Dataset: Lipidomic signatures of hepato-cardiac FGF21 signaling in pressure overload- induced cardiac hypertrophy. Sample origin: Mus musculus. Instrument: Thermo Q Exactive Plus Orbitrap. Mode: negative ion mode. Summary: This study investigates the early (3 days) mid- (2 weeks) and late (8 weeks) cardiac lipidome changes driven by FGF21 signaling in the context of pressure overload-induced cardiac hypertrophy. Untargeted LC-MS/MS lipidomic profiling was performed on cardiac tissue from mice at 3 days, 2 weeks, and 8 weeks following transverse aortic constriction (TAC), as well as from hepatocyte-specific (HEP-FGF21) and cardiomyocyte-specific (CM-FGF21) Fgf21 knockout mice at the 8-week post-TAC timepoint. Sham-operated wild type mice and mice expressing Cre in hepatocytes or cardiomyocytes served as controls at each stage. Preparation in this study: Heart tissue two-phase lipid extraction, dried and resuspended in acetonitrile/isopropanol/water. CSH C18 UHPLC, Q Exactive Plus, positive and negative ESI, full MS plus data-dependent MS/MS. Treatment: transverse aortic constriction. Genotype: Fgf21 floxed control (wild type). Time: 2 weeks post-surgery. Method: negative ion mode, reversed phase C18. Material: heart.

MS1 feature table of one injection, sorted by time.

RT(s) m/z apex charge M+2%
556 1087.7395 1.0e5 1 -
556 744.5336 9.7e4 - -
556 864.6131 9.0e4 - -
556 417.0175 8.3e4 - -
556 547.0218 7.9e4 - -
556 315.0279 6.8e4 - -
556 536.5053 6.8e4 - -
556 873.4590 6.4e4 - -
556 220.8867 1.2e5 - -
556 533.0059 7.1e4 - -
556 579.0650 7.1e4 - -
556 545.0060 6.5e4 - -
557 368.9997 8.3e4 - -
558 465.0180 1.2e5 - -
558 300.9920 8.5e4 - -
559 839.5997 8.1e4 - -
559 320.9985 7.6e4 - -
559 499.0213 6.4e4 - -
559 862.4596 6.3e4 - -
559 367.0042 7.6e4 - -
559 563.0530 6.5e4 - -
559 523.0404 6.5e4 - -
560 463.0227 8.6e4 - -
560 395.0155 7.3e4 - -
560 599.0351 7.0e4 - -
560 860.4548 3.3e5 1 -
560 222.9994 9.0e4 - -
560 563.0162 8.9e4 - -
560 631.0417 7.8e4 - -
560 525.0191 7.8e4 - -
560 427.0412 7.6e4 - -
560 212.9101 7.3e4 - -
560 593.0256 6.3e4 - -
561 838.5961 1.6e5 - -
561 922.5806 7.5e4 - -
561 445.0318 7.3e4 - -
561 180.9907 6.4e4 - -
562 469.0298 1.1e5 - -
562 473.2830 9.0e4 - -
562 495.0288 7.1e4 - -
562 589.0319 6.8e4 - -
562 968.5701 1.7e5 1 -
562 331.0230 1.0e5 - -
562 212.9973 8.8e4 - -
562 491.0340 8.2e4 - -
562 517.0318 6.4e4 - -
563 767.5440 2.4e5 - -
563 363.0294 8.7e4 - -
563 657.0197 7.3e4 - -
563 299.0162 7.3e4 - -
563 641.0450 6.9e4 - -
564 839.5638 3.0e5 - -
564 1003.5221 1.9e5 1 -
564 824.4543 1.8e5 - -
564 844.5646 1.5e5 1 -
564 777.5647 9.1e4 - -
564 527.0348 8.4e4 - -
564 503.0156 6.7e4 - -
564 559.0415 6.7e4 - -
564 623.0543 6.5e4 - -
564 627.0291 6.4e4 - -
564 1002.5235 1.1e5 - -
564 349.0134 1.0e5 - -
564 319.0026 9.7e4 - -
564 933.4309 8.8e4 - -
564 557.0254 8.3e4 - -
564 413.0258 7.4e4 - -
564 938.4339 6.7e4 - -
564 541.0506 6.7e4 - -
564 477.0380 6.6e4 - -
564 637.0328 6.3e4 - -
565 513.0194 1.1e5 - -
565 391.0024 8.1e4 - -
565 295.0011 6.5e4 - -
565 315.0277 6.4e4 - -
566 825.4590 1.2e5 - -
566 363.0090 9.9e4 - -
566 545.0256 9.7e4 - -
566 381.0200 9.0e4 - -
566 629.0253 8.3e4 - -
566 587.0354 8.2e4 - -
566 607.0594 7.7e4 - -
566 395.0350 6.3e4 - -
566 808.5508 1.7e5 1 -
566 934.4300 1.3e5 - -
566 754.5393 7.6e4 - -
566 358.9963 6.4e4 - -
567 795.5534 2.5e5 - -
567 795.5732 2.2e5 - -
567 858.5275 1.7e5 - -
567 267.0098 1.2e5 - -
567 249.0190 6.9e4 - -
568 555.0296 9.5e4 - -
568 509.0443 9.0e4 - -
569 862.5607 2.5e5 - -
569 833.6016 2.0e5 - -
569 399.0103 1.4e5 - -
569 786.5476 1.1e5 - -
569 235.0030 9.4e4 - -
569 373.0110 8.0e4 - -
